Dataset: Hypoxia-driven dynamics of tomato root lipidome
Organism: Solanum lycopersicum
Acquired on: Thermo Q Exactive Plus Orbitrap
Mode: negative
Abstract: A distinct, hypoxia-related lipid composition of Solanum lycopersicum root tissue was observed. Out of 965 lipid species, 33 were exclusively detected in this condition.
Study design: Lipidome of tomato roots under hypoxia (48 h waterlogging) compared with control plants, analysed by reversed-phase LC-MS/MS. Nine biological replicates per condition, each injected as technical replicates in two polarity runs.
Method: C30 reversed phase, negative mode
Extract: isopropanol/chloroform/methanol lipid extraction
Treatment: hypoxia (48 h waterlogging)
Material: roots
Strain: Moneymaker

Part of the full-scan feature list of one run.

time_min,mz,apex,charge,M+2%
39.56,197.8072,1.0e5,-,-
39.56,207.0503,1.0e5,-,-
39.56,186.1127,9.1e4,-,-
39.56,279.0721,8.7e4,-,-
39.56,115.9152,8.6e4,-,-
39.56,144.9163,8.6e4,-,-
39.56,113.0228,8.3e4,-,-
39.59,117.9177,3.8e5,-,-
39.59,130.9277,2.4e5,-,-
39.60,113.9248,6.5e5,-,-
39.62,117.9349,6.0e5,-,-
39.62,131.9143,3.1e5,-,-
39.62,134.9205,1.4e5,-,-
39.62,115.9149,8.9e4,-,-
39.64,115.8791,8.7e4,-,-
39.64,144.8661,8.0e4,-,-
39.68,115.9151,1.0e5,1,-
39.68,144.9163,9.8e4,-,-
39.70,142.9278,6.9e5,-,-
39.70,113.9248,6.3e5,-,-
39.70,117.9349,5.9e5,-,-
39.70,117.9177,4.0e5,-,-
39.70,100.9245,3.5e5,-,-
39.70,293.1759,2.4e5,1,-
39.72,144.9781,9.2e4,-,-
39.72,115.9593,9.0e4,1,-
39.72,113.0230,8.4e4,-,-
39.75,148.9378,1.1e5,-,-
39.79,115.9154,8.8e4,-,-
39.80,131.9143,3.1e5,-,-
39.82,134.9205,1.4e5,-,-
39.82,144.8647,7.8e4,-,-
39.83,142.9278,7.0e5,-,-
39.83,100.9245,3.7e5,-,-
39.83,101.9323,3.4e5,-,-
39.83,115.9153,1.0e5,-,-
39.85,131.9143,3.0e5,-,-
39.86,193.9304,8.5e4,-,-
39.86,144.9796,7.8e4,-,-
39.89,115.8791,8.7e4,-,-
